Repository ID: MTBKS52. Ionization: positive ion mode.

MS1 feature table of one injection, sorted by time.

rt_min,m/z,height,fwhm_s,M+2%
1.49,143.035,8.3e1,4,-
1.49,125.025,7.5e1,4,-
1.49,405.961,6.6e1,5,-
1.49,227.009,6.5e1,4,-
1.49,141.017,5.6e1,5,-
1.49,228.040,5.1e1,3,-
1.49,261.050,2.1e1,11,-
1.50,111.013,8.3e1,4,-
1.50,148.060,4.1e1,13,-
1.51,157.012,7.0e1,6,-
1.51,175.020,4.8e1,3,-
1.51,394.958,4.2e1,5,-
1.51,201.954,2.9e1,8,-
1.51,441.969,1.6e1,3,-
1.51,230.984,7.8e1,4,-
1.51,673.122,6.5e1,2,-
1.51,147.029,5.3e1,3,-
1.51,406.995,3.0e1,5,-
1.51,390.990,2.0e1,3,-
1.51,683.852,1.6e1,4,-
1.52,187.107,2.3e1,5,-
1.52,545.044,1.3e1,3,-
1.53,263.949,2.8e1,3,-
1.53,335.921,1.9e1,4,-
1.53,486.999,1.3e1,6,-
1.54,229.150,7.2e1,5,-
1.54,348.049,6.0e1,4,-
1.55,335.934,2.2e1,4,-
1.56,113.967,2.3e1,3,-
1.61,381.051,4.6e1,4,-
1.62,228.960,4.2e1,6,-
1.62,275.981,1.5e1,8,-
1.63,322.068,2.8e1,3,-
1.63,113.968,2.7e1,5,-
1.63,148.059,1.9e1,3,-
1.67,124.053,2.5e1,6,-
1.67,229.149,2.5e1,5,-
1.67,121.069,2.4e1,8,-
1.68,104.113,2.0e1,4,-
1.72,330.049,2.3e1,5,-
1.72,524.156,2.2e1,7,-
1.74,128.954,2.7e1,14,-
1.77,113.967,2.6e1,4,-
1.78,141.960,5.5e1,16,-
1.78,121.067,2.9e1,5,-
1.79,143.959,1.5e1,9,-
1.80,514.089,7.3e1,4,-
1.80,644.134,6.3e1,3,-
1.80,385.063,4.1e1,3,-
1.80,515.082,2.0e1,4,-
1.81,323.070,6.8e1,3,-
1.81,338.075,2.3e1,2,-
1.82,130.973,2.2e1,13,-
1.86,189.954,4.3e1,4,-
1.87,166.059,8.0e1,5,-
1.87,289.962,6.4e1,4,-
1.87,217.953,2.0e1,4,-
1.88,355.058,4.9e1,3,-
1.88,666.022,4.3e1,2,-
1.88,485.094,1.7e1,3,-
1.88,184.079,1.4e1,3,-
1.89,152.057,6.4e1,5,-
1.90,189.116,3.1e1,3,-
1.91,141.963,3.3e1,7,-
1.92,170.046,6.1e1,4,-
1.92,169.012,5.4e1,4,-
1.92,128.953,2.0e1,9,-
1.92,158.009,1.3e1,5,-
1.93,233.144,3.4e1,3,-
1.95,252.062,2.1e1,5,-
1.96,241.146,4.9e1,4,-
1.98,247.120,3.9e1,3,-
1.98,121.068,2.7e1,4,-
2.00,219.124,4.5e1,3,-
2.00,158.965,5.5e1,7,-
2.03,116.075,3.3e1,4,-
2.03,288.201,2.0e1,5,-
2.04,258.136,2.3e1,5,-
2.09,114.975,1.4e1,9,-
2.10,317.166,1.4e1,4,-
2.11,246.136,2.6e1,4,-
2.11,334.147,6.0e1,4,-
2.11,184.056,3.0e1,3,-
2.14,141.961,5.3e1,8,-
2.15,123.050,1.4e1,4,-
2.16,478.079,6.0e1,4,-
2.16,383.993,1.6e1,3,-
2.17,130.970,3.6e1,26,-
2.18,158.962,6.4e1,13,-
2.20,568.094,6.5e1,4,-
2.20,481.071,4.2e1,5,-
2.22,113.968,5.2e1,40,-
2.22,464.049,3.2e1,2,-
2.22,130.013,1.6e1,9,-
2.24,307.046,2.1e1,6,-
2.26,203.135,6.3e1,3,-
2.26,141.962,5.0e1,35,-
2.26,491.168,2.8e1,2,-
2.26,179.071,1.5e1,8,-
2.27,351.088,4.9e1,3,-
